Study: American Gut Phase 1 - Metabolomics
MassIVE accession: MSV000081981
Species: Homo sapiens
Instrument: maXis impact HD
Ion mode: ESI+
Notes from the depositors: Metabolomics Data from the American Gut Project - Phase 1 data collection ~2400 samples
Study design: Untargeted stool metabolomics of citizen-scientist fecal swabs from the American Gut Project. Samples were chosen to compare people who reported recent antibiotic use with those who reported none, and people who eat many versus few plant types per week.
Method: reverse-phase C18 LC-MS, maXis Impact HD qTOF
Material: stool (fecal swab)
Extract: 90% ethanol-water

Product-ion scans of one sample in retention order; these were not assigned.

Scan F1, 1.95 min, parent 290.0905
x=80.9481 y=444
x=103.0404 y=422
x=117.0608 y=355
x=127.0399 y=710
x=136.0732 y=600
x=172.9614 y=466
x=174.0580 y=377
x=177.0431 y=888
x=231.0818 y=422
x=234.9015 y=466
x=254.0345 y=488
x=266.9787 y=488
x=271.0605 y=999
x=288.3447 y=466

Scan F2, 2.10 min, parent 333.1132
x=149.0580 y=48
x=174.0742 y=41
x=192.1131 y=41
x=201.0916 y=41
x=205.8701 y=74
x=213.1117 y=48
x=222.1297 y=50
x=226.9875 y=39
x=227.2023 y=45
x=231.0824 y=117
x=253.0969 y=32
x=264.0260 y=43
x=269.0718 y=43
x=280.9786 y=38
x=282.0319 y=50
x=287.1056 y=47
x=297.0699 y=56
x=300.1779 y=50
x=305.3639 y=50
x=308.1638 y=41
x=314.0991 y=38
x=314.2033 y=38
x=315.1537 y=50
x=321.0114 y=57
x=324.2312 y=30
x=333.1147 y=999

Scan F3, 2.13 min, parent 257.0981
x=109.0619 y=63
x=115.0772 y=75
x=134.0417 y=82
x=166.8415 y=40
x=216.9854 y=47
x=239.1472 y=188
x=255.1570 y=42
x=257.1004 y=999

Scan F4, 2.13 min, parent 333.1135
x=120.0801 y=60
x=154.0649 y=70
x=165.0484 y=74
x=207.1243 y=38
x=221.0852 y=50
x=227.1986 y=60
x=231.0844 y=118
x=236.0172 y=53
x=243.0175 y=65
x=271.1292 y=50
x=275.1005 y=62
x=289.0819 y=60
x=293.0064 y=84
x=311.3562 y=91
x=314.1486 y=77
x=315.0242 y=70
x=326.9070 y=62
x=331.0956 y=91
x=333.1166 y=999

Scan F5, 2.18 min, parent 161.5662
x=87.0466 y=274
x=98.9876 y=137
x=100.9925 y=185
x=104.0279 y=185
x=113.0349 y=568
x=116.9538 y=233
x=122.0403 y=198
x=124.0745 y=116
x=126.0421 y=239
x=135.0497 y=157
x=139.0497 y=999
x=139.9843 y=150
x=148.0579 y=684

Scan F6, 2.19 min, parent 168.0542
x=79.0564 y=90
x=84.9584 y=42
x=100.9911 y=87
x=102.9719 y=100
x=120.9799 y=50
x=122.0403 y=62
x=123.0920 y=137
x=126.0418 y=127
x=131.0021 y=55
x=132.0453 y=95
x=134.9747 y=52
x=144.9557 y=100
x=147.0396 y=92
x=161.0114 y=52
x=162.0002 y=60
x=168.0540 y=999

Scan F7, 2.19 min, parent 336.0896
x=102.0377 y=388
x=124.1190 y=247
x=151.0169 y=458
x=167.0120 y=494
x=170.0789 y=235
x=176.0326 y=306
x=185.0237 y=306
x=189.0410 y=270
x=193.0264 y=341
x=196.0490 y=247
x=199.0953 y=317
x=202.1405 y=306
x=206.0086 y=200
x=206.9927 y=306
x=216.1034 y=376
x=223.0136 y=353
x=233.0655 y=529
x=234.0820 y=470
x=235.0755 y=235
x=247.0849 y=482
x=248.0442 y=235
x=248.1065 y=282
x=249.0372 y=435
x=250.0985 y=294
x=251.0846 y=929
x=264.9809 y=270
x=276.1427 y=258
x=277.0887 y=235
x=284.8496 y=329
x=290.1532 y=388
x=293.0667 y=999
x=295.9576 y=364
x=302.0480 y=235
x=327.0448 y=270
x=334.1178 y=929
x=334.1750 y=223

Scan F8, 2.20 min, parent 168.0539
x=84.9614 y=18
x=85.9650 y=15
x=100.0271 y=21
x=100.9907 y=25
x=113.0365 y=19
x=114.0417 y=36
x=117.0349 y=24
x=119.0002 y=18
x=120.9804 y=16
x=123.0896 y=16
x=124.0275 y=23
x=126.0462 y=58
x=126.9685 y=15
x=133.0318 y=46
x=135.0493 y=55
x=139.0533 y=61
x=143.9947 y=36
x=146.0042 y=29
x=146.0709 y=18
x=148.0553 y=147
x=153.0203 y=19
x=159.0251 y=14
x=160.9926 y=25
x=163.0322 y=22
x=168.0542 y=999

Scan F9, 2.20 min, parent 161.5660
x=84.9543 y=81
x=91.0201 y=66
x=113.0342 y=118
x=117.0365 y=242
x=117.0726 y=92
x=119.0012 y=180
x=122.0422 y=136
x=126.0448 y=617
x=126.9607 y=96
x=127.0433 y=195
x=128.9457 y=81
x=135.0492 y=345
x=139.0506 y=999
x=143.0002 y=66
x=144.0010 y=99
x=145.0182 y=239
x=147.0219 y=88
x=148.0568 y=617
x=152.0565 y=62
x=153.0051 y=103

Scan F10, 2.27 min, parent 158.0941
x=82.0676 y=92
x=92.9413 y=126
x=106.9953 y=92
x=114.9735 y=221
x=115.0499 y=92
x=125.0061 y=80
x=142.9870 y=92
x=143.0716 y=341
x=146.9621 y=86
x=158.0951 y=999

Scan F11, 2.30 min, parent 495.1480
x=113.0547 y=64
x=125.0609 y=89
x=149.0719 y=48
x=151.0360 y=64
x=158.0919 y=53
x=185.0656 y=73
x=197.9965 y=46
x=213.0727 y=64
x=262.0071 y=55
x=283.1146 y=98
x=287.1451 y=69
x=300.0893 y=48
x=302.1485 y=85
x=311.0777 y=50
x=312.9740 y=48
x=314.3038 y=62
x=314.9543 y=71
x=337.2012 y=64
x=349.9906 y=46
x=352.8776 y=94
x=354.7784 y=59
x=367.9247 y=73
x=369.1666 y=62
x=369.4395 y=69
x=376.1991 y=206
x=388.0876 y=46
x=390.3518 y=73
x=414.2566 y=59
x=416.2134 y=85
x=429.0034 y=64
x=443.4240 y=69
x=457.0069 y=55
x=461.1982 y=53
x=493.1527 y=71
x=493.2080 y=64
x=495.1448 y=999

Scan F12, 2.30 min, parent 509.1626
x=143.0213 y=59
x=166.0197 y=67
x=167.8570 y=52
x=206.1149 y=59
x=209.0981 y=52
x=210.1125 y=90
x=239.0857 y=103
x=243.0660 y=67
x=243.9855 y=46
x=246.0899 y=62
x=263.0311 y=59
x=265.1025 y=49
x=273.9431 y=72
x=295.8257 y=54
x=299.0764 y=49
x=325.1902 y=62
x=327.1621 y=46
x=337.0211 y=46
x=340.1187 y=95
x=353.1194 y=52
x=367.1204 y=83
x=379.4513 y=90
x=389.1407 y=49
x=397.7520 y=70
x=406.9947 y=65
x=429.1704 y=54
x=434.9577 y=52
x=435.9695 y=83
x=444.9940 y=52
x=453.7692 y=95
x=467.2382 y=75
x=476.8113 y=49
x=489.0544 y=49
x=493.1823 y=70
x=493.2635 y=70
x=509.1632 y=999

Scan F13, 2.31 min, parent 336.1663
x=103.0368 y=288
x=129.0654 y=360
x=174.0903 y=216
x=203.0538 y=180
x=204.1035 y=216
x=205.0178 y=207
x=205.0747 y=225
x=209.1152 y=189
x=217.0819 y=261
x=218.0903 y=198
x=218.9299 y=144
x=243.0982 y=216
x=247.1136 y=243
x=247.1636 y=153
x=248.0880 y=207
x=257.8193 y=225
x=258.1397 y=189
x=263.1423 y=216
x=276.1339 y=252
x=278.8308 y=198
x=288.1078 y=270
x=292.9828 y=207
x=301.1256 y=144
x=303.1398 y=999
x=304.1484 y=189
x=305.1588 y=234
x=307.1323 y=153

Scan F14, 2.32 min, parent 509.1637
x=107.0478 y=44
x=131.0033 y=51
x=133.0335 y=65
x=156.1348 y=54
x=171.0477 y=56
x=179.0836 y=58
x=212.0235 y=56
x=213.1363 y=51
x=221.0757 y=58
x=261.0596 y=82
x=265.0511 y=72
x=265.1010 y=49
x=287.0171 y=54
x=287.1526 y=47
x=317.1502 y=56
x=349.0540 y=63
x=357.0995 y=98
x=369.0917 y=58
x=389.9907 y=58
x=391.1840 y=63
x=392.1361 y=47
x=394.1515 y=58
x=394.9510 y=44
x=402.0048 y=51
x=415.1932 y=58
x=417.1891 y=54
x=421.0855 y=58
x=429.1693 y=96
x=436.0662 y=51
x=444.2043 y=49
x=461.9887 y=75
x=468.7913 y=56
x=495.2222 y=54
x=505.0726 y=68
x=506.2352 y=68
x=509.1668 y=999

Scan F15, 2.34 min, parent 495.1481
x=125.0025 y=43
x=133.9714 y=23
x=136.0741 y=33
x=157.1311 y=32
x=192.0795 y=47
x=203.1025 y=37
x=213.0308 y=44
x=235.0834 y=37
x=239.0865 y=41
x=241.0793 y=25
x=243.0547 y=39
x=245.0753 y=28
x=265.1055 y=29
x=272.9743 y=47
x=287.1577 y=29
x=291.0602 y=29
x=305.0859 y=32
x=313.9323 y=30
x=322.1633 y=33
x=326.9077 y=30
x=328.1715 y=32
x=334.1776 y=29
x=364.9837 y=25
x=375.2053 y=143
x=388.1273 y=40
x=392.1442 y=29
x=394.1805 y=26
x=399.8448 y=33
x=451.2227 y=44
x=460.1715 y=41
x=461.1807 y=44
x=469.0395 y=47
x=487.1669 y=30
x=492.0166 y=40
x=493.1797 y=48
x=495.1461 y=999

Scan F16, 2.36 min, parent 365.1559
x=363.1609 y=999
x=365.1564 y=683

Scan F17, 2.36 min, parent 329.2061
x=89.0593 y=999
x=90.0624 y=54
x=133.0851 y=886
x=134.0876 y=95
x=177.1104 y=349
x=178.1138 y=68
x=221.1371 y=76
x=239.1472 y=54
x=283.1740 y=95
x=327.2001 y=796
x=329.2028 y=41

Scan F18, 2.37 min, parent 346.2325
x=89.0593 y=559
x=133.0850 y=542
x=134.0893 y=58
x=177.1113 y=216
x=183.0780 y=38
x=221.1371 y=32
x=239.1492 y=51
x=283.1749 y=33
x=327.2000 y=999
x=328.2039 y=281
x=329.2050 y=54
x=344.2251 y=59

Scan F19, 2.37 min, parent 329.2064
x=89.0596 y=992
x=90.0625 y=54
x=107.0694 y=33
x=133.0851 y=999
x=134.0878 y=95
x=177.1114 y=467
x=178.1143 y=68
x=221.1359 y=67
x=239.1502 y=76
x=283.1745 y=84
x=327.1999 y=999
x=329.2056 y=38

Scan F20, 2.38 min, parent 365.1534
x=305.1565 y=113
x=363.1616 y=999

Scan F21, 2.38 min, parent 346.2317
x=89.0596 y=474
x=133.0853 y=509
x=134.0877 y=58
x=177.1107 y=213
x=178.1146 y=31
x=221.1355 y=45
x=239.1470 y=37
x=283.1740 y=39
x=327.2001 y=999
x=328.2043 y=287
x=329.2076 y=43
x=344.2266 y=59

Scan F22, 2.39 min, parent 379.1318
x=137.0137 y=33
x=147.9866 y=30
x=149.0582 y=27
x=181.0567 y=29
x=189.0140 y=30
x=193.0275 y=32
x=203.0533 y=40
x=206.9330 y=32
x=207.0548 y=100
x=229.9479 y=46
x=233.0699 y=76
x=245.9488 y=32
x=248.0269 y=44
x=249.0386 y=36
x=251.0797 y=93
x=259.1176 y=29
x=263.0234 y=27
x=277.0965 y=135
x=280.1195 y=38
x=283.1614 y=62
x=291.1027 y=42
x=306.8875 y=29
x=309.1291 y=36
x=318.0215 y=44
x=319.1364 y=156
x=321.1236 y=63
x=322.0778 y=29
x=331.2149 y=37
x=336.9979 y=37
x=337.0949 y=39
x=377.1411 y=879
x=379.1316 y=999

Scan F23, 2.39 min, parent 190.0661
x=126.0438 y=141
x=133.0119 y=37
x=139.0519 y=305
x=144.9658 y=27
x=147.0344 y=44
x=151.9966 y=40
x=161.0636 y=446
x=161.9661 y=58
x=162.0656 y=37
x=167.9594 y=38
x=169.0461 y=77
x=177.0402 y=72
x=190.0658 y=999

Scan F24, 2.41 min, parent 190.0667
x=126.0439 y=34
x=128.9833 y=32
x=135.1128 y=48
x=139.0509 y=127
x=141.0468 y=51
x=147.0366 y=41
x=147.0681 y=39
x=148.0576 y=98
x=149.9530 y=34
x=150.9920 y=25
x=155.0447 y=37
x=161.0652 y=335
x=163.0251 y=28
x=163.0609 y=44
x=168.0543 y=184
x=169.0416 y=25
x=190.0650 y=999

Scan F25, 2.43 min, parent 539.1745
x=124.9986 y=54
x=142.9406 y=26
x=151.8995 y=24
x=156.1018 y=36
x=171.0413 y=29
x=200.1392 y=29
x=202.1585 y=53
x=203.1624 y=26
x=211.1419 y=36
x=218.1329 y=26
x=239.0832 y=35
x=243.1149 y=24
x=246.1511 y=82
x=265.0821 y=41
x=289.1450 y=33
x=357.0469 y=26
x=363.1198 y=35
x=371.1733 y=31
x=388.1257 y=61
x=393.2019 y=25
x=399.9432 y=24
x=405.3130 y=24
x=410.1397 y=34
x=419.2287 y=104
x=430.0202 y=38
x=437.2291 y=43
x=439.2281 y=43
x=463.1962 y=27
x=476.9529 y=31
x=507.9660 y=25
x=519.2014 y=37
x=536.1688 y=27
x=537.0906 y=44
x=537.1557 y=52
x=537.1935 y=32
x=539.1713 y=999

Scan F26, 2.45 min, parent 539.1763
x=109.0337 y=23
x=120.0638 y=33
x=148.0549 y=31
x=154.1229 y=23
x=163.1600 y=23
x=165.0525 y=26
x=167.0722 y=26
x=171.9529 y=22
x=180.0982 y=23
x=182.0652 y=24
x=193.0478 y=23
x=216.1225 y=63
x=222.9982 y=26
x=245.1660 y=23
x=259.0195 y=31
x=263.1743 y=25
x=264.1583 y=24
x=279.1187 y=28
x=318.0144 y=29
x=320.1159 y=42
x=332.0878 y=41
x=341.0478 y=34
x=359.1934 y=29
x=373.7962 y=26
x=382.1040 y=33
x=407.2217 y=28
x=412.1594 y=22
x=419.2256 y=143
x=437.2350 y=24
x=452.4364 y=29
x=462.7727 y=22
x=487.4357 y=23
x=495.1453 y=24
x=500.0783 y=26
x=537.2582 y=36
x=539.1771 y=999

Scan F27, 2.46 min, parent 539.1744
x=85.0258 y=36
x=127.0351 y=37
x=133.0827 y=31
x=151.0178 y=31
x=161.0615 y=33
x=174.0903 y=39
x=175.0761 y=39
x=177.0038 y=35
x=202.1513 y=61
x=207.0713 y=30
x=216.1206 y=50
x=226.0552 y=38
x=246.1469 y=65
x=286.0078 y=38
x=287.1439 y=58
x=311.0079 y=51
x=371.0964 y=49
x=373.1389 y=46
x=406.1221 y=36
x=417.1620 y=40
x=419.2265 y=187
x=434.6572 y=31
x=439.2370 y=67
x=442.9867 y=46
x=448.2425 y=35
x=449.1740 y=38
x=481.2036 y=44
x=509.9975 y=39
x=518.0292 y=61
x=519.2457 y=39
x=520.2735 y=39
x=521.1048 y=38
x=531.6344 y=44
x=537.2085 y=35
x=537.2685 y=36
x=539.1749 y=999

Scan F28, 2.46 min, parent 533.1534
x=75.0417 y=56
x=124.9866 y=86
x=155.1066 y=72
x=171.0971 y=91
x=191.1243 y=54
x=203.0269 y=64
x=205.1285 y=59
x=207.0629 y=70
x=216.1213 y=70
x=236.1093 y=59
x=242.0818 y=56
x=251.0800 y=121
x=264.0395 y=78
x=265.9660 y=83
x=280.0186 y=78
x=303.1035 y=62
x=304.1750 y=78
x=308.1920 y=70
x=321.1056 y=70
x=331.1500 y=59
x=365.1588 y=62
x=372.0338 y=56
x=396.9285 y=59
x=437.1910 y=102
x=437.2354 y=999
x=438.2412 y=129
x=451.2054 y=96
x=455.3681 y=64
x=477.8559 y=56
x=491.4892 y=75
x=492.0957 y=62
x=494.2255 y=56
x=515.1500 y=64
x=529.3294 y=88
x=529.7716 y=56
x=531.1993 y=80

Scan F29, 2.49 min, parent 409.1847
x=407.1880 y=999
x=409.1842 y=239

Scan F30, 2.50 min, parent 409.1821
x=349.1867 y=32
x=407.1877 y=999
x=409.1819 y=641

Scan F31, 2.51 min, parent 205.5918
x=84.0829 y=36
x=92.0571 y=99
x=93.0580 y=31
x=116.9345 y=55
x=124.9938 y=33
x=126.0422 y=153
x=139.0511 y=124
x=145.0159 y=128
x=148.0529 y=134
x=160.0564 y=77
x=161.0645 y=961
x=163.0280 y=231
x=175.0281 y=33
x=176.0675 y=47
x=181.0384 y=153
x=183.0772 y=999
x=189.0437 y=101
x=190.0460 y=41

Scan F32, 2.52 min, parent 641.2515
x=89.0592 y=132
x=133.0850 y=266
x=156.0110 y=137
x=177.1098 y=121
x=221.1407 y=39
x=271.0294 y=129
x=371.2270 y=999
x=372.2300 y=146
x=373.2326 y=42

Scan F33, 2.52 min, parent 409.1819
x=349.1822 y=88
x=407.1879 y=999
x=409.1829 y=202

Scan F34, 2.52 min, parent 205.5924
x=80.0608 y=48
x=89.0608 y=30
x=91.0564 y=39
x=100.9925 y=37
x=113.0372 y=46
x=117.0382 y=90
x=117.0714 y=41
x=126.0454 y=46
x=133.0162 y=38
x=139.0520 y=150
x=142.8586 y=42
x=145.0164 y=165
x=146.0347 y=39
x=147.0189 y=34
x=147.0800 y=37
x=148.0575 y=154
x=149.0620 y=37
x=150.0248 y=33
x=161.0646 y=778
x=163.0247 y=132
x=163.0590 y=39
x=164.0286 y=31
x=171.9742 y=30
x=174.0686 y=41
x=181.0335 y=98
x=182.0062 y=42
x=183.0771 y=999
x=184.0885 y=46
x=189.0412 y=128
x=191.0141 y=50
x=200.9901 y=30

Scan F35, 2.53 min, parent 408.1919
x=349.1827 y=579
x=350.1857 y=76
x=408.1906 y=999

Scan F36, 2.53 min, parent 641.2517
x=89.0590 y=227
x=133.0853 y=299
x=156.0100 y=103
x=177.1106 y=133
x=271.0296 y=174
x=273.0233 y=36
x=283.1781 y=37
x=371.2272 y=999
x=372.2272 y=148
x=373.2341 y=39

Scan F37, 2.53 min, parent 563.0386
x=92.8885 y=43
x=127.0779 y=36
x=133.0825 y=45
x=155.1524 y=32
x=156.0094 y=225
x=197.0442 y=34
x=205.0939 y=37
x=217.1038 y=34
x=237.9917 y=34
x=271.0236 y=78
x=272.0015 y=56
x=272.0358 y=44
x=290.0103 y=60
x=292.9777 y=40
x=293.0118 y=999
x=294.0118 y=169
x=295.0069 y=135
x=311.0206 y=72
x=344.9937 y=32
x=353.0529 y=42
x=363.0134 y=37
x=363.9864 y=32
x=379.1218 y=31
x=384.9874 y=45
x=385.9967 y=42
x=404.1286 y=31
x=426.2260 y=42
x=436.2178 y=39
x=458.7833 y=45
x=479.8033 y=39
x=481.2624 y=627
x=482.2585 y=40
x=483.0180 y=32
x=521.9867 y=32

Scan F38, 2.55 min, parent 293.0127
x=87.0482 y=101
x=102.0898 y=135
x=103.0391 y=118
x=115.0354 y=97
x=116.0693 y=142
x=135.1009 y=62
x=160.0924 y=66
x=193.1357 y=121
x=199.9583 y=83
x=204.1171 y=104
x=205.0221 y=121
x=219.1026 y=73
x=235.0179 y=111
x=243.0265 y=114
x=245.1425 y=73
x=247.0973 y=66
x=250.0660 y=128
x=259.0128 y=76
x=261.0359 y=87
x=276.0778 y=73
x=277.1427 y=87
x=286.1443 y=97
x=286.9977 y=69
x=293.0103 y=999

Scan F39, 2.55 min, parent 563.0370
x=95.0881 y=78
x=135.0162 y=55
x=153.0348 y=57
x=164.0708 y=57
x=198.9401 y=82
x=243.1807 y=50
x=254.1145 y=46
x=256.0631 y=50
x=271.0515 y=52
x=275.0968 y=48
x=293.0142 y=999
x=293.1002 y=57
x=293.1356 y=111
x=294.0179 y=151
x=295.0105 y=172
x=295.1143 y=59
x=302.0769 y=61
x=311.0192 y=65
x=313.0174 y=50
x=344.9989 y=86
x=347.4299 y=59
x=360.9228 y=46
x=384.0826 y=48
x=427.5176 y=50
x=433.8405 y=65
x=437.0754 y=63
x=457.9445 y=84
x=476.1078 y=52
x=481.2654 y=860
x=482.2657 y=220
x=483.0898 y=50
x=483.2377 y=59
x=514.8379 y=61
x=552.4499 y=52
x=560.2537 y=73
x=561.1920 y=50

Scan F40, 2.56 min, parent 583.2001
x=124.9960 y=38
x=131.0487 y=33
x=145.0702 y=51
x=153.0294 y=37
x=163.0053 y=49
x=213.9828 y=32
x=243.1178 y=38
x=256.0717 y=37
x=261.0648 y=46
x=272.0916 y=32
x=282.0599 y=34
x=310.1164 y=37
x=314.1177 y=44
x=323.1607 y=32
x=337.1876 y=36
x=337.8954 y=32
x=340.2249 y=32
x=355.1071 y=34
x=415.1457 y=53
x=415.2288 y=33
x=420.2454 y=49
x=459.1443 y=59
x=459.2172 y=57
x=463.2158 y=32
x=463.2584 y=108
x=464.2455 y=47
x=481.1864 y=46
x=481.2578 y=134
x=482.2674 y=32
x=483.2876 y=45
x=489.1005 y=32
x=547.1791 y=36
x=550.1040 y=32
x=567.2985 y=72
x=581.2084 y=57
x=583.2014 y=999
